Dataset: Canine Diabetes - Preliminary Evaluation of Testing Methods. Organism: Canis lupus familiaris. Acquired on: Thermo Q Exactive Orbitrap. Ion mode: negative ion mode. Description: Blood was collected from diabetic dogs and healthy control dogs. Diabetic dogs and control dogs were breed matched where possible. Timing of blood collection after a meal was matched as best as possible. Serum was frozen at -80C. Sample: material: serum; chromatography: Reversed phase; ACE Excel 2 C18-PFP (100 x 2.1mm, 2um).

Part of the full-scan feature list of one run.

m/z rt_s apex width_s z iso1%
278.998 107 2.9e5 3 1 8
126.020 107 1.3e5 4 - -
216.909 108 4.0e5 17 - -
97.959 108 8.8e4 19 - -
278.980 109 9.7e4 35 - -
89.075 109 9.3e4 3 - -
71.013 109 1.4e5 4 - -
292.079 109 1.2e5 3 - -
196.921 109 9.0e4 32 - -
88.899 110 8.4e4 2 - -
159.030 110 7.3e4 5 - -
197.808 110 2.2e5 5 - -
89.076 110 7.0e4 2 - -
198.077 110 2.0e5 4 - -
199.805 110 1.1e5 4 - -
114.056 111 2.0e5 4 - -
186.930 111 8.5e4 16 - -
298.917 111 2.8e5 34 - -
288.987 112 9.1e4 4 - -
130.051 112 5.0e5 5 - -
111.009 112 1.1e5 4 - -
197.040 113 3.2e5 4 - -
310.969 113 9.1e4 4 - -
270.907 113 1.4e5 28 - -
302.997 113 1.3e5 4 1 16
88.899 113 9.9e4 2 - -
88.965 113 2.3e5 22 - -
195.811 115 1.7e5 8 - -
151.007 115 1.8e5 3 - -
116.035 117 9.2e4 4 - -
137.036 117 1.3e5 3 - -
183.041 117 9.7e4 3 - -
89.075 118 7.8e4 2 - -
137.047 118 1.6e5 3 - -
171.008 118 1.3e5 3 - -
136.028 118 1.1e5 3 - -
173.045 118 8.1e4 5 - -
181.037 118 5.3e5 3 1 6
203.018 118 1.7e5 3 1 5
221.054 118 1.1e5 3 - -
271.032 118 9.4e4 4 - -
100.988 119 1.5e5 24 - -
147.030 119 1.6e5 4 - -
98.024 119 1.6e5 5 - -
186.992 119 7.0e4 4 - -
125.022 120 7.4e4 4 - -
257.819 120 9.6e4 11 - -
255.822 121 1.1e5 11 - -
161.009 121 5.3e5 4 1 7
92.007 121 2.1e5 24 - -
115.004 121 1.5e5 4 - -
88.899 122 8.6e4 2 - -
89.075 122 1.0e5 4 - -
240.928 122 9.1e4 27 - -
129.019 123 1.8e5 4 - -
199.805 123 7.7e4 7 - -
232.998 126 3.5e5 4 1 8
147.030 126 2.5e5 4 1 8
215.017 126 2.0e5 4 - -
276.988 126 9.9e4 4 - -
222.989 126 8.2e4 3 - -
229.069 126 8.0e4 3 - -
202.964 126 8.4e4 3 - -
160.999 126 1.0e5 4 - -
303.103 127 1.2e5 3 - -
354.060 127 1.1e5 3 1 9
256.094 127 5.2e5 3 1 12
292.070 127 2.0e5 3 1 11
285.073 127 7.8e4 2 - -
346.089 127 5.8e5 3 1 15
392.094 127 1.1e5 3 - -
140.010 127 7.0e4 5 - -
184.000 128 3.7e5 3 1 6
89.010 128 2.4e5 34 - -
205.035 128 2.1e5 4 1 9
375.068 128 6.9e4 3 - -
241.012 128 1.2e5 3 1 8
146.961 129 2.2e5 29 - -
362.084 130 7.3e4 2 - -
272.089 130 4.0e5 3 1 15
218.946 130 4.0e5 61 - -
226.083 130 1.4e5 2 - -
216.099 130 1.0e5 4 - -
262.060 130 1.5e5 2 - -
88.965 131 2.4e5 10 - -
133.051 131 3.8e5 3 - -
188.056 131 2.9e5 4 1 8
134.865 131 7.0e4 13 - -
139.007 131 5.3e5 14 - -
174.077 131 2.0e5 7 1 9
260.045 131 1.8e5 4 1 13
100.988 131 1.4e5 6 - -
222.044 131 2.2e5 3 1 14
276.017 131 1.6e5 4 - -
198.038 131 1.5e5 4 - -
145.037 131 1.5e5 3 - -
312.039 131 9.0e4 3 - -
166.924 131 7.2e4 27 - -
132.995 132 1.3e5 5 - -
198.075 132 7.7e4 3 - -
88.040 132 1.6e5 4 - -
89.075 132 7.2e4 1 - -
131.054 132 2.0e5 4 1 13
193.017 132 7.5e4 4 - -
152.047 133 7.4e4 3 - -
162.839 134 5.6e5 19 1 3
206.049 134 7.8e4 5 - -
129.056 134 7.0e4 7 - -
100.988 135 1.3e5 2 - -
185.007 135 2.3e5 3 - -
174.977 135 9.4e4 4 - -
121.033 136 6.0e5 4 - -
73.029 136 3.4e5 6 1 5
228.996 136 2.8e5 3 1 9
139.001 136 8.6e4 3 - -
99.009 136 1.5e5 5 - -
257.028 136 7.0e4 2 - -
119.023 136 8.7e4 4 - -
243.048 137 2.1e5 3 - -
197.808 137 7.7e4 3 - -
195.811 137 7.1e4 3 - -
242.078 137 1.3e5 4 - -
210.972 138 7.3e4 5 - -
298.917 138 2.1e5 11 - -
332.073 138 1.4e5 4 1 19
288.084 138 1.3e5 3 - -
215.073 138 4.4e5 4 - -
346.125 138 8.8e4 3 - -
291.040 138 3.9e5 4 1 14
222.990 138 1.4e5 5 - -
193.010 138 1.2e5 5 - -
349.081 138 1.1e5 3 - -
359.027 138 7.9e4 4 - -
297.056 138 7.8e4 4 - -
89.075 138 7.7e4 1 - -
201.016 138 7.7e4 4 - -
101.024 139 5.4e5 5 1 6
162.995 139 1.4e5 5 - -
335.029 139 1.2e5 3 - -
231.045 139 1.0e5 2 - -
214.077 139 9.7e4 4 - -
160.998 139 4.0e5 5 - -
143.032 139 2.8e5 4 1 4
88.967 139 1.8e5 2 - -
320.977 139 1.6e5 5 1 10
163.025 139 7.4e4 4 - -
276.987 139 2.9e5 5 - -
246.954 139 1.1e5 4 - -
232.998 139 4.8e5 6 - -
202.964 139 1.5e5 5 - -
239.015 139 8.0e4 5 - -
92.007 140 2.1e5 6 - -
222.969 140 8.0e4 5 - -
100.988 140 1.5e5 7 - -
300.985 140 7.5e4 3 - -
102.056 142 1.5e5 4 - -
145.062 142 3.6e5 4 1 6
164.947 143 7.5e4 11 - -
100.988 144 1.2e5 2 - -
196.920 144 7.2e4 7 - -
92.007 145 1.9e5 5 - -
198.936 145 1.3e5 7 - -
146.939 146 1.6e5 7 - -
263.003 146 8.0e4 3 - -
241.021 146 3.2e5 4 - -
219.013 146 1.1e5 3 - -
174.077 148 2.8e5 4 1 8
132.995 148 2.2e5 5 - -
92.007 148 2.0e5 2 - -
221.940 148 1.8e5 11 - -
260.045 148 2.1e5 6 1 8
183.033 148 1.4e5 6 - -
148.954 148 2.2e5 9 - -
144.030 148 2.1e5 4 - -
97.004 148 8.9e4 5 - -
276.017 148 2.3e5 7 1 12
129.019 148 1.3e5 5 - -
279.035 148 1.0e5 3 - -
284.025 148 7.8e4 7 - -
100.988 149 1.7e5 20 - -
210.972 149 9.8e4 4 - -
198.075 149 9.2e4 6 - -
132.868 149 8.1e4 13 - -
130.087 149 4.3e5 6 - -
146.947 149 1.7e5 325 - -
88.965 149 2.7e5 15 - -
208.917 149 7.2e4 223 - -
173.020 150 9.5e4 3 - -
89.075 150 7.9e4 1 - -
88.899 150 7.4e4 4 - -
129.056 150 1.1e5 9 - -
117.019 152 2.8e5 5 1 7
173.009 152 9.4e4 10 - -
235.008 153 8.8e4 9 - -
230.997 154 1.1e5 8 - -
150.963 154 9.1e4 271 - -
344.990 154 7.4e4 10 1 9
188.002 155 7.3e4 6 - -
89.075 155 6.9e4 1 - -
155.083 156 8.9e4 4 - -
